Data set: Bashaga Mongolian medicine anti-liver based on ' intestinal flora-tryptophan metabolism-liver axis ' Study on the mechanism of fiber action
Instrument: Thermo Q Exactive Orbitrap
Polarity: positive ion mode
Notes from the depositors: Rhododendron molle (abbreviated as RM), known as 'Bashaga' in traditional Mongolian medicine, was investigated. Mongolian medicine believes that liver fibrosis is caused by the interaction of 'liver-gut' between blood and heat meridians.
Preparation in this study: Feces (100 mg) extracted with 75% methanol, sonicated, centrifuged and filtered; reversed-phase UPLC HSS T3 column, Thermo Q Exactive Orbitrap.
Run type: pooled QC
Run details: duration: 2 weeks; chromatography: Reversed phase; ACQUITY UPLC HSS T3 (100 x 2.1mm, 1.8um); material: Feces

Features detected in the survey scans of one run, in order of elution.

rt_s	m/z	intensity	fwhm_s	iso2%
77	316.103	8.5e5	8	-
77	234.097	7.7e5	19	-
77	236.149	7.5e5	14	-
77	229.155	7.4e5	12	-
77	238.129	7.2e5	8	-
77	252.108	7.1e5	16	-
77	328.187	6.6e5	8	-
77	245.077	5.8e5	10	-
77	230.102	5.4e5	16	-
77	448.193	5.3e5	10	-
77	171.113	5.0e5	17	-
77	215.972	5.0e5	10	-
77	258.145	4.9e5	23	-
77	259.129	4.5e5	21	-
77	207.098	4.5e5	8	-
77	276.192	4.2e5	12	-
77	254.114	4.2e5	19	-
77	199.108	4.1e5	23	-
77	277.151	3.9e5	8	-
77	543.133	3.7e5	19	-
77	332.145	3.6e5	14	-
77	190.098	3.6e5	12	-
77	167.974	3.5e5	21	-
77	144.618	3.3e5	14	-
77	257.125	3.1e5	12	-
79	146.081	2.1e6	16	-
79	104.071	2.1e6	12	-
79	185.039	2.0e6	8	-
79	215.103	1.8e6	12	-
79	218.103	1.7e6	14	-
79	132.958	1.7e6	12	-
79	206.139	1.7e6	10	-
79	250.129	1.7e6	14	-
79	240.956	1.6e6	8	-
79	355.032	1.6e6	10	-
79	115.039	1.5e6	12	-
79	222.990	1.3e6	12	-
79	325.022	1.3e6	8	-
79	204.980	1.3e6	10	-
79	220.082	1.3e6	12	-
79	133.060	1.3e6	8	-
79	177.050	1.3e6	6	-
79	213.124	1.2e6	8	-
79	219.035	1.2e6	12	-
79	177.087	1.1e6	10	-
79	490.177	1.0e6	8	-
79	173.092	9.7e5	25	-
79	432.172	9.6e5	16	-
79	234.134	9.4e5	14	-
79	358.161	8.8e5	6	-
79	273.082	8.8e5	12	-
79	114.055	8.6e5	8	-
79	307.150	8.1e5	16	-
79	308.134	8.0e5	12	-
79	275.135	7.4e5	8	-
79	282.119	7.2e5	12	-
79	243.145	7.2e5	12	-
79	290.087	7.0e5	8	-
79	216.980	6.6e5	14	-
79	153.102	6.4e5	12	-
79	462.182	5.3e5	8	-
79	187.072	4.9e5	21	-
79	258.097	4.7e5	12	-
79	314.135	4.7e5	14	-
79	229.071	4.6e5	19	-
79	191.103	4.5e5	21	-
79	402.162	4.4e5	12	-
79	157.097	4.4e5	17	-
79	203.972	4.3e5	8	-
79	129.066	4.2e5	10	-
79	307.114	4.2e5	21	-
79	312.129	4.1e5	12	-
79	259.081	3.7e5	12	-
79	210.124	3.6e5	14	-
79	211.060	3.6e5	15	-
79	258.006	3.3e5	21	-
79	173.961	3.3e5	14	-
79	139.039	3.0e5	17	-
81	174.076	2.3e6	12	-
81	162.076	2.0e6	14	-
81	266.124	2.0e6	10	-
81	266.065	1.9e6	10	-
81	221.113	1.6e6	10	-
81	433.020	1.6e6	8	-
81	277.001	1.6e6	12	-
81	280.052	1.4e6	12	-
81	265.046	1.3e6	10	-
81	281.071	1.2e6	6	-
81	203.103	1.2e6	17	-
81	220.118	1.0e6	16	-
81	216.123	9.8e5	12	-
81	206.995	9.8e5	8	-
81	117.103	9.7e5	8	-
81	164.985	9.6e5	8	-
81	248.124	9.1e5	10	-
81	235.093	8.9e5	10	-
81	133.050	8.8e5	10	-
81	307.011	7.8e5	14	-
81	198.969	7.8e5	19	-
81	144.959	7.0e5	14	-
81	192.087	6.0e5	12	-
81	201.098	5.7e5	8	-
81	150.076	5.7e5	14	-
81	232.975	4.9e5	19	-
81	154.967	4.8e5	21	-
81	265.092	4.4e5	12	-
81	161.030	4.3e5	12	-
81	189.087	4.1e5	17	-
81	246.006	3.9e5	12	-
81	324.129	3.7e5	16	-
81	214.082	3.2e5	19	-
81	248.990	3.1e5	13	-
81	150.027	2.8e5	66	-
83	292.103	2.3e6	8	-
83	126.055	2.2e6	12	-
83	161.092	1.9e6	10	-
83	739.158	1.7e6	6	-
83	342.140	1.6e6	10	-
83	397.043	1.3e6	17	-
83	396.035	1.1e6	10	-
83	147.121	1.0e6	10	-
83	337.022	1.0e6	17	-
83	248.113	8.9e5	14	-
83	205.082	7.8e5	12	-
83	109.029	7.4e5	14	-
83	303.166	7.2e5	8	-
83	361.078	7.0e5	13	-
83	289.092	6.9e5	8	-
83	215.996	6.0e5	17	-
83	547.096	5.7e5	10	-
83	355.078	5.7e5	13	-
83	226.082	5.6e5	8	-
83	276.017	5.0e5	23	-
83	127.051	4.7e5	10	-
83	252.144	4.6e5	8	-
83	264.108	4.3e5	14	-
83	441.053	3.4e5	13	-
85	303.119	2.4e6	8	-
85	255.134	2.2e6	10	-
85	295.103	1.6e6	14	-
85	301.151	1.6e6	10	-
85	188.092	1.5e6	21	-
85	239.081	1.5e6	6	-
85	330.139	1.4e6	17	-
85	229.130	1.4e6	10	-
85	157.061	1.4e6	13	-
85	227.114	1.3e6	15	-
85	259.140	1.3e6	10	-
85	216.098	1.3e6	8	-
85	522.203	1.3e6	11	-
85	337.107	1.2e6	8	-
85	384.150	1.2e6	8	-
85	366.140	1.1e6	8	-
85	320.145	1.1e6	11	-
85	230.114	1.0e6	13	-
85	231.098	1.0e6	13	-
85	182.056	1.0e6	8	-
85	487.166	9.1e5	8	-
85	142.086	8.9e5	15	-
85	187.108	8.9e5	21	-
85	170.081	8.5e5	15	-
85	201.087	8.0e5	19	-
85	217.118	7.8e5	19	-
85	451.109	7.5e5	8	-
85	310.149	7.4e5	13	-
85	202.108	6.9e5	13	-
85	205.119	6.8e5	23	-
85	218.114	6.7e5	17	-
85	277.140	6.6e5	21	-
85	278.124	6.4e5	16	-
85	317.146	6.1e5	8	-
85	241.130	5.9e5	8	-
85	250.093	5.6e5	17	-
85	292.139	5.5e5	13	-
85	274.103	5.5e5	8	-
85	216.087	5.5e5	13	-
85	172.072	5.5e5	14	-
85	243.134	5.3e5	15	-
85	228.098	5.0e5	25	-
85	558.088	5.0e5	13	-
85	291.119	5.0e5	13	-
85	172.097	5.0e5	19	-
85	270.145	4.9e5	14	-
85	232.129	4.8e5	10	-
85	111.045	4.6e5	34	-
85	275.124	4.6e5	21	-
85	113.000	4.4e5	8	-
85	200.092	4.3e5	13	-
85	232.093	4.2e5	8	-
85	217.082	4.1e5	10	-
85	391.183	3.9e5	8	-
85	299.135	3.9e5	13	-
85	256.082	3.8e5	10	-
85	111.056	3.6e5	21	-
85	129.055	3.6e5	29	-
85	113.024	3.6e5	10	-
85	247.129	3.2e5	17	-
85	125.071	3.1e5	13	-
85	200.103	2.8e5	16	-
87	302.244	2.4e6	13	-
